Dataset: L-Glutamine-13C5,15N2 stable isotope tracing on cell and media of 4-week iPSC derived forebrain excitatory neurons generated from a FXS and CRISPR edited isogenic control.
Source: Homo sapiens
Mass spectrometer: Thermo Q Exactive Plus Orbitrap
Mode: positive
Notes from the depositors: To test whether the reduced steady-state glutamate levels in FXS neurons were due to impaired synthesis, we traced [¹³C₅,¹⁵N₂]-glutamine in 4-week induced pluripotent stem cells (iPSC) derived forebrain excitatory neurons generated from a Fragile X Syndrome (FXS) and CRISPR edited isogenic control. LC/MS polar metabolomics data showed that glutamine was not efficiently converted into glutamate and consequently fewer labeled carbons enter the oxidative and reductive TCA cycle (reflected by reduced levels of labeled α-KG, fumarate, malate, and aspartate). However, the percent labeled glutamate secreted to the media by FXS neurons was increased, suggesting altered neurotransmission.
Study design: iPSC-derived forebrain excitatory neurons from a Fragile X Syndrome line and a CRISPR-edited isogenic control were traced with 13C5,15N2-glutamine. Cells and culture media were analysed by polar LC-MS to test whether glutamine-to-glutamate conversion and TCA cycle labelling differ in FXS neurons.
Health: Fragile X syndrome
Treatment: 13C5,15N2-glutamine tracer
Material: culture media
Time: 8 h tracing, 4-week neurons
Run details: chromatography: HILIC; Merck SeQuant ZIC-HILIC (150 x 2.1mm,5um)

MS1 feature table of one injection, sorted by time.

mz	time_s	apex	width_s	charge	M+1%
267.145	155	6.5e5	25	-	-
200.146	155	1.5e5	19	-	-
850.251	155	1.0e5	53	-	-
840.575	155	9.8e4	13	-	-
388.394	155	7.2e4	9	-	-
346.186	156	1.1e5	13	-	-
328.296	156	6.0e4	12	-	-
323.110	158	4.5e5	23	-	-
186.124	158	1.1e5	36	-	-
798.541	158	1.1e5	26	-	-
234.185	159	8.3e4	113	-	-
210.076	159	8.0e4	17	-	-
753.590	159	7.7e4	9	-	-
338.146	161	3.6e5	29	-	-
456.126	161	6.6e4	14	-	-
400.379	161	6.0e4	12	-	-
181.026	162	5.5e5	19	-	-
206.104	162	5.2e5	38	-	-
243.288	162	2.7e5	25	-	-
222.053	162	2.2e5	16	-	-
703.214	162	1.0e5	88	-	-
777.233	162	9.5e4	66	-	-
136.022	164	2.6e5	180	-	-
198.053	164	1.4e5	19	-	-
226.084	164	8.6e4	7	-	-
709.515	164	7.0e4	10	-	-
162.113	164	7.0e4	26	-	-
214.099	164	6.3e4	17	-	-
168.069	165	2.3e5	16	-	-
91.055	165	2.2e5	13	-	-
118.123	165	1.3e5	108	-	-
190.050	165	1.1e5	61	-	-
214.180	165	5.6e4	13	-	-
168.123	167	5.0e5	22	-	-
139.089	167	2.9e5	13	-	-
152.100	167	1.8e5	23	-	-
150.055	167	9.7e4	19	-	-
312.363	167	7.0e4	33	-	-
186.222	167	6.9e4	20	-	-
173.079	167	6.9e4	13	-	-
628.195	168	1.6e5	71	-	-
346.311	168	1.1e5	20	-	-
398.232	168	8.0e4	150	-	-
613.183	168	7.6e4	81	-	-
107.071	168	6.8e4	17	-	-
207.107	168	5.0e4	12	-	-
133.076	168	4.9e4	10	-	-
554.176	169	9.2e4	56	-	-
924.269	169	8.4e4	48	-	-
198.149	169	6.8e4	16	-	-
212.086	169	4.7e4	12	-	-
143.082	171	3.0e5	25	-	-
206.129	171	8.8e4	22	-	-
270.316	171	7.8e4	22	-	-
163.133	171	6.2e4	20	-	-
168.102	171	5.2e4	12	-	-
198.128	171	5.0e4	9	-	-
110.060	172	2.3e5	36	-	-
133.080	172	5.6e4	9	-	-
168.113	172	5.4e4	16	-	-
876.800	172	4.9e4	13	-	-
228.121	174	4.3e5	22	-	-
310.112	174	9.6e4	25	-	-
159.158	174	4.2e4	22	-	-
760.222	175	1.0e5	33	-	-
232.135	175	8.3e4	25	-	-
188.128	177	3.0e5	49	-	-
123.067	177	1.3e5	39	-	-
296.044	177	1.0e5	22	-	-
314.342	177	9.2e4	29	-	-
161.071	177	7.7e4	16	-	-
221.017	178	9.4e4	20	-	-
212.091	178	9.4e4	9	-	-
191.180	178	6.6e4	94	-	-
118.069	178	6.3e4	19	-	-
298.097	180	6.7e5	26	1	12
304.300	180	5.1e5	25	1	22
224.113	180	1.9e5	42	-	-
342.337	180	1.5e5	12	-	-
96.045	181	1.7e5	49	-	-
181.109	181	1.7e5	29	-	-
532.440	181	5.4e4	12	-	-
106.066	181	5.1e4	16	-	-
116.053	181	5.0e4	9	-	-
208.154	183	1.5e5	26	-	-
709.515	183	7.6e4	56	-	-
445.120	183	6.1e4	51	-	-
368.229	183	5.6e4	20	-	-
157.170	184	6.4e5	30	1	11
355.063	184	4.1e5	16	1	21
152.071	184	1.9e5	100	-	-
284.331	184	1.6e5	64	-	-
759.222	184	1.1e5	88	-	-
833.240	184	7.1e4	88	-	-
444.065	184	6.0e4	26	-	-
198.128	184	5.9e4	23	-	-
103.132	184	5.0e4	12	-	-
174.055	185	3.0e5	32	-	-
89.071	185	1.3e5	71	-	-
123.050	185	9.7e4	16	-	-
170.097	185	8.6e4	45	-	-
925.269	185	6.4e4	16	-	-
125.096	185	6.4e4	43	-	-
132.066	185	5.8e4	40	-	-
309.227	185	5.0e4	14	-	-
80.021	187	2.3e5	19	-	-
79.019	187	1.5e5	10	-	-
399.027	187	8.4e4	12	-	-
79.024	188	2.2e5	16	-	-
339.264	188	5.2e4	13	-	-
133.097	188	4.0e4	17	-	-
348.326	190	3.6e5	23	1	32
235.119	190	1.3e5	25	-	-
183.078	190	7.9e4	124	-	-
208.170	190	6.3e4	40	-	-
429.279	190	5.7e4	16	-	-
185.129	190	5.6e4	29	-	-
531.408	190	5.3e4	20	-	-
173.092	190	5.1e4	10	-	-
120.048	191	8.8e5	19	1	7
368.425	191	2.1e5	115	1	28
124.053	191	1.8e5	17	-	-
71.074	191	1.3e5	48	-	-
443.421	191	1.2e5	29	-	-
686.204	191	1.1e5	69	-	-
832.240	191	1.0e5	69	-	-
152.107	191	7.6e4	49	-	-
453.344	191	6.9e4	19	-	-
181.097	191	6.9e4	14	-	-
220.108	191	5.6e4	12	-	-
111.044	191	5.4e4	33	-	-
105.111	193	2.6e5	147	-	-
146.060	193	1.1e5	20	-	-
119.061	193	9.3e4	27	-	-
286.310	193	7.0e4	64	-	-
186.222	193	6.5e4	30	-	-
182.093	193	5.4e4	25	-	-
164.082	194	1.8e5	19	-	-
123.051	194	1.5e5	14	-	-
124.112	194	1.1e5	69	-	-
526.222	194	9.9e4	26	-	-
222.149	194	6.4e4	26	-	-
103.087	194	6.1e4	43	-	-
97.040	195	1.7e5	20	-	-
79.042	195	1.3e5	166	-	-
340.259	195	9.4e4	20	-	-
153.091	195	6.4e4	40	-	-
402.212	195	6.2e4	7	-	-
630.193	195	6.2e4	51	-	-
142.098	195	5.1e4	29	-	-
203.139	195	4.1e4	10	-	-
176.038	197	3.9e5	36	-	-
142.123	197	1.6e5	56	-	-
188.092	197	1.3e5	49	-	-
180.045	197	9.5e4	43	-	-
629.195	197	7.8e4	94	-	-
135.117	197	7.8e4	71	-	-
168.090	197	7.2e4	14	-	-
126.060	197	6.6e4	27	-	-
370.140	197	6.4e4	32	-	-
204.124	197	6.4e4	42	-	-
297.155	197	6.3e4	25	-	-
183.102	197	4.2e4	10	-	-
283.075	198	1.3e5	39	-	-
264.100	198	1.3e5	23	-	-
148.043	198	1.1e5	35	-	-
237.135	198	7.4e4	23	-	-
159.077	198	7.3e4	20	-	-
207.124	198	5.5e4	23	-	-
170.118	200	3.2e5	56	-	-
112.076	200	2.2e5	26	-	-
170.093	200	1.5e5	30	-	-
146.154	200	7.5e4	94	-	-
343.307	200	6.2e4	95	-	-
112.040	200	4.6e4	13	-	-
148.097	201	5.9e5	25	-	-
544.232	201	8.1e4	16	-	-
456.126	201	7.3e4	27	-	-
214.180	201	5.4e4	39	-	-
277.118	201	5.3e4	19	-	-
212.128	201	5.2e4	7	-	-
156.150	201	4.4e4	20	-	-
161.082	201	3.9e4	14	-	-
550.629	203	9.0e4	88	-	-
245.101	203	6.9e4	62	-	-
228.146	203	6.8e4	46	-	-
229.118	203	5.0e4	19	-	-
263.096	204	9.9e5	23	-	-
127.056	204	1.9e5	36	-	-
319.137	204	8.6e4	23	-	-
253.128	204	7.5e4	53	-	-
539.163	204	4.8e4	22	-	-
439.328	206	7.1e4	25	-	-
284.295	206	6.3e4	22	-	-
159.157	206	4.7e4	23	-	-
240.143	206	4.1e4	13	-	-
129.066	207	2.0e5	20	-	-
266.080	207	6.4e4	52	-	-
224.038	207	5.7e4	17	-	-
197.103	207	4.9e4	14	-	-
906.257	207	4.5e4	12	-	-
105.070	207	4.3e4	7	-	-
184.108	207	4.2e4	19	-	-
232.118	207	4.1e4	16	-	-
173.129	207	3.7e4	22	-	-
128.954	209	8.5e5	59	-	-
416.373	209	2.9e5	19	-	-
200.184	209	1.6e5	171	-	-
184.133	209	5.2e4	22	-	-
924.268	209	4.4e4	13	-	-
267.196	209	3.8e4	10	-	-
131.118	210	8.5e5	79	-	-
181.097	210	4.2e4	10	-	-
137.065	210	4.0e4	12	-	-
159.149	211	5.4e4	22	-	-
74.072	211	5.2e4	35	-	-
200.165	211	3.9e4	16	-	-
252.109	213	3.8e5	22	-	-
320.295	213	9.7e4	19	-	-
133.080	213	6.5e4	66	-	-
267.065	213	6.0e4	33	-	-
100.022	213	5.3e4	29	-	-
215.158	213	5.0e4	17	-	-
162.113	213	4.5e4	25	-	-
531.408	213	4.1e4	10	-	-
297.242	213	3.8e4	23	-	-
81.070	214	5.2e4	22	-	-
238.180	214	5.2e4	17	-	-
97.992	214	4.6e4	9	-	-
99.067	214	4.4e4	16	-	-
166.123	214	4.1e4	7	-	-
356.156	214	4.1e4	20	-	-
140.038	214	4.0e4	9	-	-
244.154	216	1.6e5	32	-	-
93.045	216	1.0e5	25	-	-
284.961	216	6.4e4	74	-	-
376.305	216	4.9e4	22	-	-
156.175	216	4.8e4	14	-	-
925.269	216	3.7e4	12	-	-
106.087	217	3.8e5	38	-	-
178.086	217	5.7e4	33	-	-
209.060	217	4.4e4	22	-	-
146.027	219	4.5e5	29	-	-
134.081	219	3.6e5	19	-	-
168.138	219	1.3e5	170	-	-
127.062	219	5.5e4	16	-	-
150.092	219	4.8e4	10	-	-
429.279	219	4.0e4	17	-	-
106.066	220	7.2e4	38	-	-
445.120	220	6.3e4	9	-	-
238.108	220	5.9e4	33	-	-
178.098	220	5.5e4	26	-	-
170.081	222	2.8e5	20	-	-
176.092	222	1.9e5	33	-	-
208.133	222	1.1e5	52	-	-
227.122	222	7.0e4	33	-	-
195.113	222	5.0e4	27	-	-
127.123	222	4.8e4	36	-	-
191.029	223	7.6e4	20	-	-
212.033	223	7.0e4	52	-	-
680.479	223	5.2e4	20	-	-
223.064	223	4.6e4	14	-	-
105.070	223	4.5e4	17	-	-
244.264	223	4.5e4	16	-	-
158.081	224	1.6e5	58	-	-
339.264	224	5.8e4	33	-	-
91.095	224	5.8e4	25	-	-
229.155	224	5.7e4	29	-	-
137.108	224	4.3e4	29	-	-
94.066	226	1.4e5	29	-	-
453.343	226	7.4e4	45	-	-
198.128	226	6.2e4	49	-	-
267.047	226	6.1e4	14	-	-
151.058	227	7.8e5	17	-	-
122.060	227	2.1e5	17	-	-
234.918	227	6.4e4	45	-	-
178.108	227	5.0e4	25	-	-
156.175	227	4.3e4	7	-	-
167.154	227	4.1e4	17	-	-
153.091	227	3.8e4	12	-	-
154.123	229	9.0e4	68	-	-
186.076	229	7.5e4	22	-	-
259.190	229	5.9e4	40	-	-
852.248	229	4.8e4	17	-	-
222.149	229	4.2e4	14	-	-
207.124	229	4.1e4	9	-	-
167.082	230	2.4e5	32	-	-
144.928	230	2.4e5	59	-	-
391.284	230	1.2e5	16	-	-
83.050	230	5.6e4	30	-	-
168.946	230	5.6e4	23	-	-
226.119	232	4.2e5	40	-	-
143.154	232	2.8e5	36	-	-
85.029	232	6.9e4	49	-	-
140.107	232	6.6e4	65	-	-
236.165	232	5.0e4	9	-	-
574.243	232	5.0e4	16	-	-
134.118	232	5.0e4	12	-	-
195.138	232	4.4e4	20	-	-
97.077	233	6.1e5	78	-	-
141.077	233	6.5e4	35	-	-
229.118	233	5.7e4	19	-	-
235.164	233	5.0e4	29	-	-
125.038	233	4.5e4	13	-	-
531.408	233	4.4e4	30	-	-
154.990	235	6.4e5	6	-	-
331.129	235	1.4e5	35	-	-
162.055	235	7.3e4	17	-	-
127.050	235	6.7e4	69	-	-
150.078	235	4.2e4	16	-	-
78.956	235	3.9e4	13	-	-
201.160	236	5.4e4	16	-	-
211.108	236	3.7e4	12	-	-
233.158	237	8.4e5	33	-	-
234.161	237	5.8e5	33	-	-
208.002	237	7.0e4	22	-	-
223.169	237	6.2e4	32	-	-
240.143	237	5.4e4	10	-	-
105.074	237	4.7e4	23	-	-
182.118	239	7.1e4	50	-	-
163.133	239	6.5e4	61	-	-
214.080	239	6.1e4	16	-	-
393.297	239	3.8e4	14	-	-
181.109	240	1.5e5	25	-	-
209.102	240	1.2e5	40	-	-
115.076	240	3.8e4	10	-	-
184.133	242	4.8e4	22	-	-
834.238	242	4.5e4	13	-	-
172.043	243	8.1e4	40	-	-
189.123	243	5.8e4	19	-	-
166.123	243	4.8e4	12	-	-
104.037	243	4.5e4	33	-	-
233.152	243	4.4e4	6	-	-
131.118	245	1.0e6	19	-	-
90.055	245	3.5e5	13	-	-
269.100	245	9.8e4	33	-	-
445.120	245	4.8e4	27	-	-
214.180	245	4.4e4	12	-	-
311.269	245	4.1e4	23	-	-
124.087	246	3.7e5	69	-	-
98.080	246	4.4e4	33	-	-
221.075	246	4.0e4	26	-	-
90.092	247	7.6e5	11	-	-
151.116	247	3.2e5	20	-	-
87.056	247	2.4e5	24	-	-
200.237	247	7.7e4	89	-	-
405.199	247	7.6e4	95	-	-
191.049	247	6.7e4	27	-	-
148.072	247	6.4e4	10	-	-
239.128	247	4.7e4	9	-	-
133.086	247	4.5e4	12	-	-
335.106	249	3.0e5	40	1	22
168.069	249	5.5e4	14	-	-
133.064	249	4.3e4	23	-	-
177.127	249	3.7e4	7	-	-
184.108	250	6.6e4	26	-	-
81.070	250	6.0e4	16	-	-
135.117	250	5.6e4	12	-	-
125.038	250	4.5e4	9	-	-
100.113	252	9.2e5	135	-	-
140.082	252	3.9e5	91	-	-
114.128	252	1.6e5	140	-	-
156.991	252	7.2e4	14	-	-
88.040	252	6.2e4	19	-	-
326.280	252	5.0e4	40	-	-
130.098	252	4.7e4	22	-	-
138.034	253	1.6e5	19	-	-
180.138	253	1.2e5	49	-	-
213.160	253	1.0e5	53	-	-
453.187	253	7.7e4	33	-	-
239.981	253	7.5e4	14	-	-
112.040	253	7.4e4	30	-	-
91.026	253	6.8e4	19	-	-
560.471	253	6.7e4	100	-	-
106.066	253	5.9e4	36	-	-
240.143	253	5.4e4	17	-	-
228.087	253	5.3e4	11	-	-
760.220	253	5.2e4	11	-	-
212.128	253	4.9e4	24	-	-
388.342	255	1.2e5	127	-	-
304.074	255	7.9e4	34	-	-
192.986	255	6.4e4	13	-	-
119.090	255	5.6e4	19	-	-
210.149	255	5.2e4	22	-	-
260.149	255	5.0e4	11	-	-
162.103	255	5.0e4	14	-	-
180.102	256	5.1e5	23	-	-
99.075	256	6.8e4	26	-	-
152.107	256	5.3e4	34	-	-
532.439	256	4.8e4	32	-	-
74.061	258	9.5e5	19	-	-
97.077	258	8.3e5	29	-	-
88.022	258	5.9e5	23	-	-
264.082	258	5.5e5	36	1	15
132.066	258	2.1e5	27	-	-
277.199	258	1.8e5	171	-	-
124.076	258	1.4e5	49	-	-
219.134	258	8.2e4	26	-	-
117.066	258	7.7e4	89	-	-
833.239	258	6.3e4	10	-	-
